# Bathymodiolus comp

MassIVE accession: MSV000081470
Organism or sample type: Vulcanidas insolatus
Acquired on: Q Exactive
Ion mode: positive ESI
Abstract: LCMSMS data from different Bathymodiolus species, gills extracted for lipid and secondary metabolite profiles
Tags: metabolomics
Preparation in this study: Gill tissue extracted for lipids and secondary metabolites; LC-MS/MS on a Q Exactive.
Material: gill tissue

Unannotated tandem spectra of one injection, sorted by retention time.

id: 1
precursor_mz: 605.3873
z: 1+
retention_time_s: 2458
Mz: [63.8875, 80.9479, 89.0599, 90.9771, 136.9325, 173.1948, 277.7185, 605.3873]
rel: [2, 1, 1, 2, 1, 1, 1, 100]

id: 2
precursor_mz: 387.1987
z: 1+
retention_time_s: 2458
Mz: [60.0815, 149.0232, 212.9522, 247.0943, 256.9418, 263.0889, 274.9527, 287.1463, 321.1412, 387.1968]
rel: [7, 23, 22, 15, 19, 14, 100, 84, 10, 46]

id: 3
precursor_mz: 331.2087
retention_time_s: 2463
Mz: [98.9846, 240.8662, 258.8772, 268.2636, 269.2668, 270.2697, 284.8563, 302.8670, 303.8669, 331.2090]
rel: [18, 3, 20, 14, 90, 13, 7, 25, 2, 100]

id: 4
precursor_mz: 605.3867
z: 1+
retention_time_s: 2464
Mz: [58.0733, 90.9768, 101.0604, 350.1224, 359.3834, 420.2605, 605.3872]
rel: [1, 2, 1, 1, 1, 2, 100]

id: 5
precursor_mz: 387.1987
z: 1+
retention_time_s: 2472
Mz: [57.0707, 149.0233, 212.9524, 247.0941, 256.9422, 263.0891, 274.9528, 287.1464, 321.1411, 387.1968]
rel: [7, 22, 22, 15, 22, 14, 100, 76, 10, 49]

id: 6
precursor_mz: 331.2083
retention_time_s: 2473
Mz: [98.9845, 240.8663, 258.8770, 268.2633, 269.2667, 270.2696, 284.8563, 302.8670, 303.8678, 331.2088]
rel: [16, 4, 19, 12, 81, 12, 7, 25, 2, 100]

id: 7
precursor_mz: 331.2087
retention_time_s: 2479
Mz: [98.9846, 240.8665, 258.8771, 268.2635, 269.2667, 270.2699, 284.8563, 302.8669, 303.8681, 331.2089]
rel: [19, 4, 22, 12, 89, 13, 7, 27, 3, 100]

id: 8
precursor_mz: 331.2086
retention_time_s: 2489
Mz: [98.9845, 240.8662, 258.8771, 268.2633, 269.2667, 270.2697, 284.8560, 302.8669, 303.8671, 331.2087]
rel: [16, 3, 21, 12, 84, 12, 6, 23, 3, 100]

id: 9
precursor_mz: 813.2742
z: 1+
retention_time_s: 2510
Mz: [59.0499, 90.9769, 184.0737, 294.8764, 306.8782, 312.8879, 322.8885, 323.8904, 324.8873, 583.3940]
rel: [9, 18, 19, 7, 55, 20, 25, 9, 100, 19]

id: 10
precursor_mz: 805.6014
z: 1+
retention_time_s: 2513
Mz: [59.0498, 90.9770, 184.0726, 260.0961, 278.7621, 399.1197, 583.3969, 655.3342, 802.9431, 805.5999]
rel: [7, 6, 3, 2, 2, 2, 2, 2, 2, 100]

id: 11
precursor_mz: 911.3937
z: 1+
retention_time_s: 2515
Mz: [90.9769, 350.9864, 427.2077, 575.7999, 576.7949, 577.2938, 577.7974, 583.3970, 584.4000, 585.4066]
rel: [4, 10, 2, 2, 4, 9, 9, 100, 33, 4]

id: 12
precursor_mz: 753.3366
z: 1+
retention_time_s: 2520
Mz: [59.0499, 66.9054, 90.9771, 184.0736, 272.9823, 274.9791, 348.9899, 349.9952, 350.9874, 425.3376]
rel: [16, 33, 9, 23, 16, 20, 25, 7, 100, 27]

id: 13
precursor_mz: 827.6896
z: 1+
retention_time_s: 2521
Mz: [90.9771, 233.0638, 274.0424, 425.3389, 426.3438, 438.4132, 581.6574, 626.8537, 725.1526, 802.6765]
rel: [4, 2, 2, 100, 17, 2, 2, 2, 2, 2]

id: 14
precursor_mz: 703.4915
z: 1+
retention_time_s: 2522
Mz: [59.0500, 90.9772, 115.0758, 121.1023, 212.1170, 276.8706, 301.1409, 347.1093, 500.2059]
rel: [16, 11, 2, 2, 2, 4, 100, 2, 2]

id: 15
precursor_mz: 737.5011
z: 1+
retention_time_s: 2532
Mz: [59.0499, 90.9773, 310.1023, 337.4011, 379.3545, 482.0957, 489.2742, 500.4385, 636.7553, 737.5029]
rel: [3, 7, 2, 2, 2, 2, 2, 2, 2, 100]

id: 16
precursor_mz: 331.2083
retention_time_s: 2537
Mz: [98.9846, 240.8660, 258.8770, 268.2632, 269.2667, 270.2698, 284.8560, 302.8668, 303.8672, 331.2088]
rel: [18, 4, 22, 13, 89, 13, 7, 23, 3, 100]

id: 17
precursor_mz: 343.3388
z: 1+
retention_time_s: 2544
Mz: [75.0267, 77.0423, 91.0578, 93.0371, 105.0734, 274.8722, 282.2427, 282.2782, 283.2459, 333.2493]
rel: [12, 12, 31, 34, 12, 8, 100, 10, 9, 8]

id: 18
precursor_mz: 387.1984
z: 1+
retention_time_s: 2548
Mz: [59.0500, 149.0233, 212.9524, 247.0937, 256.9417, 263.0890, 274.9527, 287.1463, 321.1408, 387.1969]
rel: [7, 29, 23, 17, 20, 18, 100, 83, 10, 47]

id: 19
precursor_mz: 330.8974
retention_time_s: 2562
Mz: [98.9845, 240.8662, 257.8804, 258.8770, 268.2633, 269.2666, 270.2701, 284.8559, 301.8694, 302.8669]
rel: [18, 3, 2, 17, 14, 100, 9, 6, 2, 21]

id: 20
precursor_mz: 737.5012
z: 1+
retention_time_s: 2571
Mz: [59.0499, 90.9770, 119.0333, 175.1844, 197.9563, 210.0845, 346.9396, 512.8542, 737.5032]
rel: [5, 4, 2, 2, 2, 2, 2, 2, 100]

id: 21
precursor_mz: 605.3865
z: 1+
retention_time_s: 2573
Mz: [90.9771, 354.8300, 366.7749, 473.1457, 569.3454, 605.3876]
rel: [3, 2, 1, 1, 1, 100]

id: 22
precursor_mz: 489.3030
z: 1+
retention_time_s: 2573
Mz: [334.8030, 336.8018, 338.7999, 340.7980, 362.7812, 364.7787, 366.7762, 377.1833, 409.2276, 489.3001]
rel: [2, 4, 2, 2, 3, 2, 2, 2, 4, 100]

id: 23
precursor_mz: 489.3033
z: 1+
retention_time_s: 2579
Mz: [66.8950, 90.9768, 336.8032, 338.7980, 340.7970, 362.7833, 364.7769, 409.2283, 445.2682, 489.2999]
rel: [4, 2, 5, 2, 2, 4, 2, 5, 2, 100]

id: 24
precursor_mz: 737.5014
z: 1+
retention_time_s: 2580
Mz: [59.0498, 74.0284, 83.9161, 90.9773, 589.8143, 602.7407, 676.7957, 737.5045]
rel: [3, 2, 2, 10, 2, 2, 2, 100]

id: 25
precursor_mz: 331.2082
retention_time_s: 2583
Mz: [98.9845, 240.8661, 258.8770, 268.2633, 269.2667, 270.2698, 284.8560, 302.8668, 303.8670, 331.2088]
rel: [17, 4, 21, 12, 81, 12, 6, 26, 3, 100]

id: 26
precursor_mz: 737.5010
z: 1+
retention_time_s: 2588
Mz: [59.0499, 80.9485, 81.0706, 83.0162, 89.9882, 90.9772, 184.0740, 259.8651, 714.5726, 737.5016]
rel: [4, 2, 2, 2, 2, 4, 3, 2, 2, 100]

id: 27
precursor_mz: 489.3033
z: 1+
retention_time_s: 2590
Mz: [67.0908, 336.8025, 338.7994, 340.7980, 362.7809, 364.7785, 366.7759, 409.2280, 445.2672, 489.3008]
rel: [3, 4, 2, 2, 3, 2, 2, 4, 2, 100]

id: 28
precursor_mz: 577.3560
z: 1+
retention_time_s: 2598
Mz: [89.0604, 90.9771, 272.8737, 368.7734, 497.2837, 505.3312, 531.2457, 535.0438, 551.2518, 577.3530]
rel: [2, 8, 4, 2, 10, 4, 2, 2, 2, 100]

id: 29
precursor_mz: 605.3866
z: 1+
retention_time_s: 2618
Mz: [57.0708, 80.9483, 90.9770, 160.1772, 190.0500, 342.8802, 405.8163, 491.4066, 600.9072, 605.3872]
rel: [1, 2, 7, 2, 1, 1, 1, 1, 1, 100]

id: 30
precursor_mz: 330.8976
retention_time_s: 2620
Mz: [98.9846, 240.8661, 257.8800, 258.8770, 268.2633, 269.2666, 270.2696, 284.8560, 301.8698, 302.8669]
rel: [17, 3, 3, 19, 14, 100, 10, 6, 3, 23]

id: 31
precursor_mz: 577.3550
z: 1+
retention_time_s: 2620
Mz: [59.0498, 90.9770, 91.0580, 109.9084, 272.8748, 456.7733, 487.3275, 497.2822, 505.3358, 577.3509]
rel: [2, 4, 2, 1, 3, 2, 2, 3, 3, 100]

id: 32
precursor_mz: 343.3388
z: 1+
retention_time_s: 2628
Mz: [73.0474, 75.0267, 77.0424, 91.0579, 93.0371, 105.0734, 208.8762, 274.8727, 282.2430, 282.2783]
rel: [8, 13, 15, 28, 37, 13, 7, 7, 100, 9]

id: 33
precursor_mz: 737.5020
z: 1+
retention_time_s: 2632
Mz: [59.0501, 67.0867, 81.9798, 90.9769, 184.0736, 206.1051, 361.4286, 428.9047, 439.2142, 737.5017]
rel: [7, 2, 2, 8, 3, 2, 2, 2, 2, 100]

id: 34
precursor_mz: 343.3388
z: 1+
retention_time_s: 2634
Mz: [73.0475, 75.0268, 77.0424, 91.0579, 93.0371, 105.0734, 208.8768, 274.8725, 282.2430, 282.2784]
rel: [8, 14, 16, 36, 41, 14, 8, 8, 100, 10]

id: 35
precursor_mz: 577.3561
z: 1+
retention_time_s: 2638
Mz: [57.0707, 59.0499, 90.9774, 272.8741, 290.2468, 497.2825, 505.3324, 517.3322, 519.3090, 577.3520]
rel: [2, 7, 6, 7, 3, 6, 2, 2, 2, 100]

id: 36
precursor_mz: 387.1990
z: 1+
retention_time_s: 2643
Mz: [60.0816, 90.9769, 149.0233, 212.9521, 247.0939, 256.9422, 263.0888, 274.9527, 287.1464, 387.1967]
rel: [7, 7, 27, 17, 15, 21, 15, 100, 76, 47]

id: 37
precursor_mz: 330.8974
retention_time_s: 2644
Mz: [98.9846, 240.8655, 257.8804, 258.8770, 268.2633, 269.2666, 270.2699, 284.8561, 301.8699, 302.8669]
rel: [18, 3, 2, 17, 14, 100, 9, 5, 2, 19]

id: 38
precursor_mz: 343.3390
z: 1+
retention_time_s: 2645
Mz: [73.0473, 75.0266, 77.0423, 91.0578, 93.0371, 105.0734, 274.8716, 282.2428, 282.2783, 283.2457]
rel: [8, 15, 16, 33, 36, 16, 7, 100, 9, 8]

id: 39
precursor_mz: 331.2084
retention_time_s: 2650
Mz: [98.9846, 240.8666, 258.8771, 268.2633, 269.2667, 270.2699, 284.8563, 302.8668, 303.8675, 331.2089]
rel: [17, 4, 21, 12, 78, 13, 7, 24, 3, 100]

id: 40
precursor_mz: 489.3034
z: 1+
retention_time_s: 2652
Mz: [90.9768, 272.8723, 334.8035, 336.8018, 340.7966, 362.7829, 364.7796, 366.7770, 409.2292, 489.3004]
rel: [2, 2, 2, 5, 2, 3, 2, 2, 5, 100]

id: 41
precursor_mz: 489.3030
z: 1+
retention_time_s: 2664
Mz: [90.9770, 334.8045, 336.8026, 338.7973, 340.7975, 362.7824, 364.7791, 366.7769, 409.2303, 489.3003]
rel: [2, 2, 4, 2, 2, 3, 2, 3, 4, 100]

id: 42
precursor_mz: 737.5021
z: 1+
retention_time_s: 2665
Mz: [59.0500, 90.9773, 93.9625, 95.0856, 132.9943, 184.0737, 365.9259, 444.4499, 641.7072, 737.5023]
rel: [5, 12, 2, 3, 2, 3, 2, 3, 2, 100]

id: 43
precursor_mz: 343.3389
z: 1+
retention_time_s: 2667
Mz: [73.0475, 75.0267, 77.0424, 91.0579, 93.0371, 105.0735, 274.8722, 282.2430, 282.2783, 333.2487]
rel: [10, 16, 19, 40, 46, 19, 10, 100, 11, 8]

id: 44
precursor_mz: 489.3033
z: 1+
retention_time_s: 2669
Mz: [90.9768, 270.8749, 336.8027, 338.7995, 340.7972, 362.7821, 364.7806, 366.7785, 409.2296, 489.3007]
rel: [2, 1, 5, 2, 2, 3, 2, 2, 5, 100]

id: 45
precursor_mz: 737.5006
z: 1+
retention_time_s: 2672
Mz: [59.0497, 90.9771, 120.9664, 268.2196, 737.5023]
rel: [4, 11, 2, 2, 100]

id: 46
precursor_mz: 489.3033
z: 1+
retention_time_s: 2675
Mz: [270.8766, 334.8034, 336.8036, 340.7982, 362.7833, 364.7786, 366.7748, 409.2293, 445.2661, 489.3008]
rel: [2, 2, 4, 3, 3, 2, 2, 4, 2, 100]

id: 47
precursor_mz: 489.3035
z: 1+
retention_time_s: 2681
Mz: [66.9761, 270.8756, 334.8038, 336.8021, 338.8005, 362.7827, 364.7784, 366.7771, 409.2267, 489.3010]
rel: [3, 2, 2, 3, 2, 3, 2, 2, 4, 100]

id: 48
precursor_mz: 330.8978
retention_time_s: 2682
Mz: [98.9846, 240.8664, 257.8803, 258.8771, 268.2633, 269.2668, 270.2699, 284.8563, 301.8699, 302.8669]
rel: [17, 3, 2, 19, 14, 100, 10, 6, 2, 23]

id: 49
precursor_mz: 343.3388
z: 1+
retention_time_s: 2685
Mz: [73.0475, 75.0267, 77.0424, 91.0579, 93.0371, 105.0734, 270.8767, 274.8720, 282.2429, 282.2787]
rel: [8, 12, 14, 30, 40, 14, 7, 8, 100, 9]

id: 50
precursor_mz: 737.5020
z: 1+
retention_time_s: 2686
Mz: [59.0500, 89.0601, 90.9772, 95.0490, 151.8227, 184.0731, 281.2207, 552.5917, 634.9891, 737.5035]
rel: [4, 3, 5, 2, 2, 5, 2, 2, 2, 100]

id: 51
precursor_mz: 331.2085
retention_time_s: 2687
Mz: [98.9846, 240.8663, 258.8772, 259.8775, 268.2634, 269.2667, 270.2698, 284.8560, 302.8669, 331.2088]
rel: [17, 4, 22, 2, 14, 90, 14, 7, 27, 100]

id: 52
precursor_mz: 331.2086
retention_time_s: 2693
Mz: [98.9846, 240.8661, 258.8771, 268.2634, 269.2668, 270.2698, 284.8561, 302.8669, 303.8682, 331.2089]
rel: [16, 4, 21, 12, 80, 12, 7, 28, 3, 100]

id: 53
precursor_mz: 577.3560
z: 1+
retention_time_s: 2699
Mz: [90.9773, 272.8739, 366.7772, 436.6687, 447.2387, 455.0420, 487.3274, 497.2811, 505.3369, 577.3528]
rel: [4, 2, 3, 2, 2, 3, 2, 12, 2, 100]

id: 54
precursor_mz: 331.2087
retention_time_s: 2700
Mz: [98.9846, 240.8664, 258.8771, 268.2634, 269.2668, 270.2700, 284.8561, 302.8669, 303.8675, 331.2090]
rel: [17, 5, 23, 13, 85, 13, 8, 27, 3, 100]

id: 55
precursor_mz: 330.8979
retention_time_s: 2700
Mz: [98.9846, 240.8662, 257.8803, 258.8773, 268.2636, 269.2668, 270.2698, 284.8562, 301.8701, 302.8671]
rel: [15, 3, 2, 21, 14, 100, 9, 6, 3, 24]

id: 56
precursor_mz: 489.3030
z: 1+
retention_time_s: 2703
Mz: [272.8728, 334.8037, 336.8026, 338.7988, 340.7970, 362.7829, 364.7784, 366.7758, 409.2283, 489.3005]
rel: [1, 2, 4, 2, 2, 3, 2, 2, 5, 100]

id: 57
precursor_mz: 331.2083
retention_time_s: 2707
Mz: [98.9845, 240.8662, 258.8771, 268.2632, 269.2666, 270.2698, 284.8560, 302.8669, 303.8676, 331.2087]
rel: [17, 4, 22, 15, 89, 12, 6, 26, 3, 100]

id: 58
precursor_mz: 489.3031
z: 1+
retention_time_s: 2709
Mz: [272.8723, 334.8031, 336.8017, 338.7975, 340.7977, 362.7816, 364.7781, 366.7758, 409.2299, 489.3002]
rel: [2, 2, 4, 2, 3, 3, 2, 2, 4, 100]

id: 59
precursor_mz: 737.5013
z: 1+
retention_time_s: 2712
Mz: [59.0499, 90.9772, 133.0872, 184.0733, 545.2068, 737.5015]
rel: [4, 9, 2, 3, 3, 100]

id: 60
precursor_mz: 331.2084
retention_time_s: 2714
Mz: [98.9845, 240.8664, 258.8770, 268.2632, 269.2666, 270.2698, 284.8561, 302.8668, 303.8674, 331.2087]
rel: [17, 4, 24, 12, 85, 12, 8, 28, 3, 100]

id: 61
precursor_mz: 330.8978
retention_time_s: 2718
Mz: [98.9846, 240.8664, 257.8805, 258.8771, 268.2634, 269.2667, 270.2698, 284.8561, 301.8698, 302.8669]
rel: [17, 3, 2, 18, 15, 100, 10, 7, 2, 22]

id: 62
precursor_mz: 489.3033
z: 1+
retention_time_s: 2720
Mz: [66.9967, 334.8036, 336.8030, 338.7984, 340.7988, 362.7828, 364.7783, 366.7771, 409.2301, 489.2999]
rel: [4, 2, 5, 2, 3, 3, 2, 2, 4, 100]

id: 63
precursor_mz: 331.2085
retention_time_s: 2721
Mz: [98.9846, 240.8662, 258.8770, 268.2633, 269.2667, 270.2700, 284.8560, 302.8669, 303.8672, 331.2088]
rel: [17, 4, 24, 14, 86, 12, 7, 27, 2, 100]

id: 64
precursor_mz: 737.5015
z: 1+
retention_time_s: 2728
Mz: [59.0499, 90.9772, 184.0741, 188.0713, 264.1736, 737.5020]
rel: [4, 4, 2, 2, 2, 100]

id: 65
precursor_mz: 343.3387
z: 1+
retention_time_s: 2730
Mz: [73.0474, 75.0266, 77.0423, 91.0579, 93.0371, 105.0735, 270.8764, 274.8728, 282.2429, 282.2785]
rel: [9, 13, 17, 31, 43, 15, 7, 8, 100, 11]

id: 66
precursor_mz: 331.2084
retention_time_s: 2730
Mz: [98.9846, 240.8664, 258.8771, 268.2633, 269.2667, 270.2697, 284.8558, 302.8669, 303.8681, 331.2089]
rel: [17, 4, 23, 12, 78, 12, 7, 27, 3, 100]

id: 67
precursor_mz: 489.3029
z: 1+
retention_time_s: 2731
Mz: [66.8955, 334.8046, 336.8035, 338.7989, 340.7998, 362.7809, 364.7785, 366.7786, 409.2278, 489.3004]
rel: [3, 2, 4, 3, 2, 3, 2, 3, 4, 100]

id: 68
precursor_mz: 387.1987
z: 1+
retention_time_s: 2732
Mz: [60.0816, 149.0234, 191.0312, 212.9521, 247.0938, 256.9417, 263.0890, 274.9528, 287.1463, 387.1970]
rel: [8, 24, 7, 19, 15, 22, 18, 100, 82, 46]

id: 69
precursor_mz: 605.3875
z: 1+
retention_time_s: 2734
Mz: [59.0499, 66.9138, 80.9484, 90.9771, 280.2632, 350.2305, 552.4203, 583.9568, 591.0881, 605.3869]
rel: [1, 13, 2, 2, 2, 1, 1, 1, 1, 100]

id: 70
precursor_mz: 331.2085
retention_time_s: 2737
Mz: [98.9846, 240.8667, 258.8771, 268.2633, 269.2667, 270.2697, 284.8561, 302.8668, 303.8680, 331.2088]
rel: [15, 5, 22, 12, 83, 11, 6, 26, 3, 100]

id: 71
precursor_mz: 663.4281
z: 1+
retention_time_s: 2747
Mz: [57.0344, 59.0498, 90.9772, 281.9317, 366.7769, 663.4302]
rel: [2, 4, 4, 3, 3, 100]

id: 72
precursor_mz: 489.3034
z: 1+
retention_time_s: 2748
Mz: [272.8725, 334.8058, 336.8022, 340.7967, 362.7797, 364.7793, 366.7782, 409.2280, 445.2674, 489.3006]
rel: [2, 3, 5, 2, 2, 2, 3, 6, 2, 100]

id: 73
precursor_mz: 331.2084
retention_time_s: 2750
Mz: [98.9845, 240.8666, 258.8772, 268.2632, 269.2666, 270.2697, 284.8558, 302.8667, 303.8674, 331.2087]
rel: [19, 3, 19, 13, 88, 13, 6, 24, 2, 100]

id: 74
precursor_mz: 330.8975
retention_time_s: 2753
Mz: [98.9845, 240.8660, 257.8802, 258.8770, 268.2632, 269.2665, 270.2697, 284.8561, 301.8701, 302.8668]
rel: [16, 3, 2, 19, 15, 100, 9, 6, 2, 24]

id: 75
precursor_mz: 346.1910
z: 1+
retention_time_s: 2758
Mz: [95.0860, 212.8719, 255.1568, 266.2479, 274.8703, 284.2582, 285.2617, 287.1456, 338.8010, 346.1917]
rel: [6, 8, 9, 11, 7, 100, 23, 6, 7, 31]

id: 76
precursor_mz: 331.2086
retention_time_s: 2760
Mz: [98.9846, 240.8664, 258.8770, 268.2635, 269.2666, 270.2699, 284.8558, 302.8668, 303.8676, 331.2087]
rel: [19, 4, 23, 12, 91, 11, 8, 28, 2, 100]

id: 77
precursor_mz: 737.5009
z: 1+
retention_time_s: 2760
Mz: [59.0500, 90.9772, 121.9044, 184.0741, 477.7590, 511.2112, 737.5039]
rel: [2, 4, 2, 2, 2, 3, 100]

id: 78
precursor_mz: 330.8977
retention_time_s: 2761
Mz: [98.9845, 240.8662, 257.8801, 258.8770, 268.2632, 269.2666, 270.2698, 284.8557, 301.8700, 302.8667]
rel: [17, 3, 2, 17, 14, 100, 9, 6, 2, 23]

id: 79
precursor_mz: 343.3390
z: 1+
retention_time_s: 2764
Mz: [73.0473, 75.0266, 77.0423, 91.0579, 93.0371, 105.0733, 270.8767, 274.8708, 282.2428, 282.2782]
rel: [8, 16, 16, 34, 45, 15, 7, 8, 100, 11]

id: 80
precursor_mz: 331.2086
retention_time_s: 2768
Mz: [98.9846, 240.8663, 258.8771, 268.2633, 269.2667, 270.2697, 284.8560, 302.8669, 303.8673, 331.2088]
rel: [17, 4, 23, 13, 83, 11, 7, 25, 2, 100]

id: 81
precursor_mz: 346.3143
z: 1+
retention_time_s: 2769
Mz: [69.0706, 210.8732, 212.8715, 266.2476, 270.8762, 272.8732, 274.8715, 284.2581, 285.2613, 338.8002]
rel: [6, 6, 9, 11, 6, 6, 10, 100, 32, 10]

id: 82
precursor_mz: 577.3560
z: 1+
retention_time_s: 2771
Mz: [59.0498, 90.9767, 100.0180, 139.9799, 272.8734, 433.6971, 497.2765, 577.3525]
rel: [2, 7, 1, 1, 2, 2, 8, 100]

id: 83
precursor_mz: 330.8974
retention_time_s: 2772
Mz: [98.9845, 240.8663, 257.8805, 258.8770, 268.2632, 269.2666, 270.2698, 284.8559, 301.8703, 302.8668]
rel: [19, 3, 2, 16, 16, 100, 10, 5, 2, 20]

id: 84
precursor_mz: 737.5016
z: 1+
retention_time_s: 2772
Mz: [59.0498, 62.0024, 76.9221, 80.9486, 90.9771, 184.0738, 268.8493, 404.0405, 737.5028]
rel: [5, 2, 2, 2, 11, 3, 2, 2, 100]

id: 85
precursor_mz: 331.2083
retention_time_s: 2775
Mz: [98.9845, 240.8663, 258.8770, 268.2632, 269.2666, 270.2697, 284.8559, 302.8668, 303.8682, 331.2088]
rel: [20, 4, 23, 14, 90, 12, 7, 28, 2, 100]

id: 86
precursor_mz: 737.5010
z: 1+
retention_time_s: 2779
Mz: [59.0498, 80.9483, 90.9771, 99.9376, 108.0460, 141.1246, 182.7955, 351.4189, 508.0205, 737.5026]
rel: [2, 2, 11, 2, 2, 2, 2, 3, 3, 100]

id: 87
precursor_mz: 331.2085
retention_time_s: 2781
Mz: [98.9846, 240.8666, 258.8770, 268.2632, 269.2666, 270.2698, 284.8562, 302.8668, 303.8681, 331.2088]
rel: [18, 4, 22, 13, 88, 13, 7, 28, 3, 100]

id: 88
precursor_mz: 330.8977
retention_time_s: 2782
Mz: [98.9846, 240.8660, 257.8797, 258.8770, 268.2632, 269.2666, 270.2698, 284.8557, 301.8712, 302.8667]
rel: [17, 4, 2, 19, 14, 100, 9, 6, 2, 24]

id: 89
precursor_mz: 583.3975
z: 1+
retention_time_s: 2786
Mz: [57.0708, 59.0502, 66.9631, 81.0707, 89.0605, 90.9775, 101.0605, 133.0870, 515.2651, 583.3986]
rel: [4, 10, 20, 3, 4, 5, 42, 3, 4, 100]

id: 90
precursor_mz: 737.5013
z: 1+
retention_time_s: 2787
Mz: [59.0498, 80.9486, 90.9770, 95.0859, 152.8264, 157.8566, 184.0733, 247.2676, 512.3262, 737.5028]
rel: [3, 2, 4, 2, 2, 2, 4, 2, 2, 100]

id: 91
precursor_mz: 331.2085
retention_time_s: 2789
Mz: [98.9845, 240.8667, 258.8771, 268.2633, 269.2666, 270.2698, 284.8559, 302.8668, 303.8669, 331.2087]
rel: [18, 4, 23, 13, 89, 12, 8, 25, 2, 100]

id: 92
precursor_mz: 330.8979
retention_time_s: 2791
Mz: [98.9845, 240.8657, 257.8811, 258.8770, 268.2634, 269.2667, 270.2697, 284.8560, 301.8698, 302.8669]
rel: [17, 3, 2, 19, 15, 100, 9, 6, 2, 22]

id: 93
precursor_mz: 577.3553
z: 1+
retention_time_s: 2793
Mz: [90.9770, 111.0239, 133.9994, 232.0433, 239.0941, 290.2465, 309.8486, 405.1456, 497.2820, 577.3523]
rel: [3, 2, 2, 2, 2, 2, 2, 2, 8, 100]

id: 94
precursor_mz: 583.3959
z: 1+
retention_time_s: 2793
Mz: [59.0498, 89.0600, 90.9772, 101.0601, 583.3975]
rel: [18, 9, 5, 55, 100]

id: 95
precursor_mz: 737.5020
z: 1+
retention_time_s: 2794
Mz: [59.0499, 85.9792, 90.9772, 136.8667, 184.0733, 381.2189, 453.8521, 555.9356, 604.1339, 737.5028]
rel: [4, 3, 3, 2, 5, 2, 2, 2, 3, 100]

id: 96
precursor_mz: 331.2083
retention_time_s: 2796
Mz: [98.9846, 240.8664, 258.8771, 268.2634, 269.2668, 270.2697, 284.8565, 302.8670, 303.8684, 331.2089]
rel: [19, 4, 24, 13, 85, 13, 7, 29, 3, 100]

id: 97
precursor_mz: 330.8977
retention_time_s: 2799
Mz: [98.9846, 240.8664, 257.8810, 258.8770, 268.2634, 269.2667, 270.2697, 284.8561, 301.8707, 302.8668]
rel: [16, 3, 2, 18, 15, 100, 9, 5, 2, 21]

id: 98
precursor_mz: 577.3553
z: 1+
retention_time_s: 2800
Mz: [59.0496, 90.9767, 272.8712, 285.0070, 300.8673, 302.8600, 497.2811, 505.3339, 506.8630, 577.3525]
rel: [4, 3, 7, 2, 2, 2, 7, 2, 2, 100]

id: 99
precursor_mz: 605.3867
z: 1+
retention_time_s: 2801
Mz: [59.0498, 80.9480, 90.9769, 151.8854, 269.3159, 362.7814, 605.3878]
rel: [1, 1, 5, 1, 1, 2, 100]

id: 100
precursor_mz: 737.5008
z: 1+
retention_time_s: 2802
Mz: [59.0499, 81.0453, 90.9772, 110.0082, 125.1551, 184.0742, 223.1592, 737.5013]
rel: [3, 2, 8, 2, 2, 4, 2, 100]
